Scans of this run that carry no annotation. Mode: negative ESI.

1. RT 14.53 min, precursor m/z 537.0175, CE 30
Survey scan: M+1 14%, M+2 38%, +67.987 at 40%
476.990,23
457.111,17
456.981,29
436.990,36
416.979,35
413.002,18
392.997,58
373.999,25
372.993,100
366.979,21
352.983,77
318.098,19
213.079,16
184.866,20
169.840,16

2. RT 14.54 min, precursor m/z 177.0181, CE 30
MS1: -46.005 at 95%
177.017,42
157.008,12
156.190,11
147.008,13
132.012,72
131.014,56
130.018,12
113.001,88
92.995,100
62.987,14
61.985,9
52.042,9

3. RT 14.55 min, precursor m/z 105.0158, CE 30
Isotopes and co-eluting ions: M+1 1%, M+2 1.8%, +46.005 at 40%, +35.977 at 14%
97.716,64
89.684,44
75.248,51
70.950,100
57.644,44
53.433,50

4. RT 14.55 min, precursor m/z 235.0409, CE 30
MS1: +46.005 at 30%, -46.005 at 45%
235.043,16
218.031,70
217.033,62
216.039,7
214.995,28
194.986,9
189.036,56
188.040,24
175.019,6
174.022,17
173.027,9
170.988,7
159.006,17
158.011,8
151.000,10
131.012,12
105.016,8
104.020,15
103.000,100
102.004,19
89.004,6
70.047,25

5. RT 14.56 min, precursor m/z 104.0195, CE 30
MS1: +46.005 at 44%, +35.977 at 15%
70.005,100
55.129,16

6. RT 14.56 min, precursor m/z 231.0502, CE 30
231.051,100
214.035,2
213.037,1
210.999,3
200.019,1
190.991,3
187.942,1
182.985,3
170.988,1
131.012,1
129.915,1
123.135,1
116.927,1
115.919,3
102.004,1
101.021,3
99.924,5
87.005,4
86.008,5
74.031,1

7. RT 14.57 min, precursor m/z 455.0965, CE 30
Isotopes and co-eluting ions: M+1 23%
434.987,6
422.213,2
414.991,10
394.985,8
374.989,9
354.979,5
350.074,21
349.071,100
328.987,9
326.987,3
310.993,8
306.084,6
305.080,23
290.987,10
288.991,3
271.293,2
262.095,15
261.092,81
259.078,15
256.878,3
185.060,21
93.033,6

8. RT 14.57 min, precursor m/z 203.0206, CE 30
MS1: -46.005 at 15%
160.027,2
158.011,100
157.015,33
130.017,18
129.020,7
69.974,2

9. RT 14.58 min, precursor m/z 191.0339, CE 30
170.986,5
146.937,35
142.991,2
131.012,2
130.017,9
111.007,4
105.016,3
103.919,6
102.947,100
87.924,6
58.993,14

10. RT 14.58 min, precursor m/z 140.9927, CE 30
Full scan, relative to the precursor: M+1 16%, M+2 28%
132.233,89
101.275,100
81.870,95
81.270,97
74.330,91

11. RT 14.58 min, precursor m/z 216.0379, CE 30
216.038,100
199.025,5
198.027,2
197.003,2
194.989,1
171.030,10
161.063,1
152.996,2
143.035,2
135.132,1
133.009,2
87.005,5
86.009,11
85.012,4
71.973,2

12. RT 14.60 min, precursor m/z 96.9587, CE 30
96.958,100
79.956,4
78.957,86

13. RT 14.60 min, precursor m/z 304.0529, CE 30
287.039,67
286.041,41
284.993,8
282.982,12
264.992,11
261.092,35
260.046,13
259.079,9
244.983,14
243.031,16
220.983,7
216.990,10
185.060,17
175.019,18
174.022,100
173.027,70
172.032,18
154.991,8
145.028,11
144.031,11
130.016,21
129.020,7

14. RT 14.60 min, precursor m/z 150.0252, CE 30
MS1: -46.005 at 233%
150.023,4
131.012,38
130.016,32
124.148,4
105.895,4
105.016,100
104.020,61

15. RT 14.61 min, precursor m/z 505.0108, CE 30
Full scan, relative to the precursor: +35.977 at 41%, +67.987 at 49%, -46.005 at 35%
484.994,24
464.988,20
444.991,29
424.991,42
404.977,39
384.986,20
380.998,33
378.981,23
360.992,56
358.939,12
354.979,25
340.979,100
310.998,14
290.193,12
207.134,14
176.935,15
158.925,43
74.954,13

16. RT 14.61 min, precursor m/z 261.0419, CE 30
261.044,10
244.029,9
243.030,10
219.026,4
218.031,24
217.036,17
216.039,2
184.051,2
131.012,61
130.017,100
129.020,25

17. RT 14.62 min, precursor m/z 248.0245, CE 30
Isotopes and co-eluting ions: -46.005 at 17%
231.052,6
228.990,18
226.995,9
221.027,10
220.029,13
219.027,40
218.031,68
217.037,18
203.014,75
202.020,100
201.021,21
188.997,5
178.993,10
175.019,60
174.024,82
173.026,21
131.012,14
130.015,14
112.984,6
103.000,16
102.004,10
78.985,6

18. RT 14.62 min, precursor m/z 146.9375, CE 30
102.947,100
74.485,77
72.951,58
71.534,70
60.909,88

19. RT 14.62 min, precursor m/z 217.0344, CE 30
217.033,100
200.020,3
199.022,2
197.003,1
172.027,12
171.030,3
152.996,1
144.031,3
114.844,1
87.005,6
86.008,6
85.012,1

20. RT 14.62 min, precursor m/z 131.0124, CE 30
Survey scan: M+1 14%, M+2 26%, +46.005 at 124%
124.234,81
119.779,93
103.859,82
75.414,80
72.953,100
62.241,81
59.787,79
58.279,77

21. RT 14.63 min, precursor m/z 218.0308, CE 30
218.031,100
201.016,1
200.019,2
173.025,7
172.027,6
145.028,2
144.031,2
87.005,6
86.009,2
71.090,1

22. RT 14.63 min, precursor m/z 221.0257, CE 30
203.015,3
200.997,2
191.014,5
190.019,2
176.018,6
175.019,100
174.024,35
154.991,8
145.028,9
144.031,2
137.000,3
131.012,14
130.017,4
113.001,3
103.919,3
92.995,3
89.004,15
88.007,2
58.993,2

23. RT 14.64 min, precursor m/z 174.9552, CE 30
174.956,11
160.976,9
154.991,3
146.959,100
118.965,7

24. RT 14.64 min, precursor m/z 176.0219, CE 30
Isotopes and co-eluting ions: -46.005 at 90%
176.021,8
160.976,9
154.993,4
147.963,8
146.961,100
144.033,5
131.014,11
130.017,10
118.965,12
113.000,17
111.005,5
92.995,21

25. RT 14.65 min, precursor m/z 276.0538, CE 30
276.054,9
259.038,3
258.045,8
257.046,2
245.023,2
244.026,5
233.043,14
232.047,27
231.051,7
192.989,4
145.028,49
144.031,31
143.035,3
131.012,100
130.017,70
129.020,7

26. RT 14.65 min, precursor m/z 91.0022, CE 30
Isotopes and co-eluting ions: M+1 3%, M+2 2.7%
81.163,83
79.215,100
64.399,93
56.262,93

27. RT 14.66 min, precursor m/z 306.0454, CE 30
306.048,3
289.033,23
288.033,63
287.039,21
266.985,11
264.988,5
263.034,11
262.038,17
261.044,4
245.023,6
244.030,12
242.984,2
218.031,3
197.829,2
175.019,100
174.024,83
173.027,14
145.028,4
131.012,15
130.017,18
129.020,3

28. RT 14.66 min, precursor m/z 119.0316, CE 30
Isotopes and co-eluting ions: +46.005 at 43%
77.122,96
76.552,98
72.954,99
60.145,93
56.482,100

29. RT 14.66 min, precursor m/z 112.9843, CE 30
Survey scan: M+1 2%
112.985,5
71.876,3
68.994,100

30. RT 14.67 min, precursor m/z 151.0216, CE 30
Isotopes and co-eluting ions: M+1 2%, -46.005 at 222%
131.012,39
130.015,8
105.016,100
104.020,13

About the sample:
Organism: Homo sapiens
Instrument: Agilent 6545 QTOF
Extract: 80% methanol
Genotype: KDM2B knockdown (shKDM2B)
Strain: MDA-MB-231
Material: breast cancer cells
This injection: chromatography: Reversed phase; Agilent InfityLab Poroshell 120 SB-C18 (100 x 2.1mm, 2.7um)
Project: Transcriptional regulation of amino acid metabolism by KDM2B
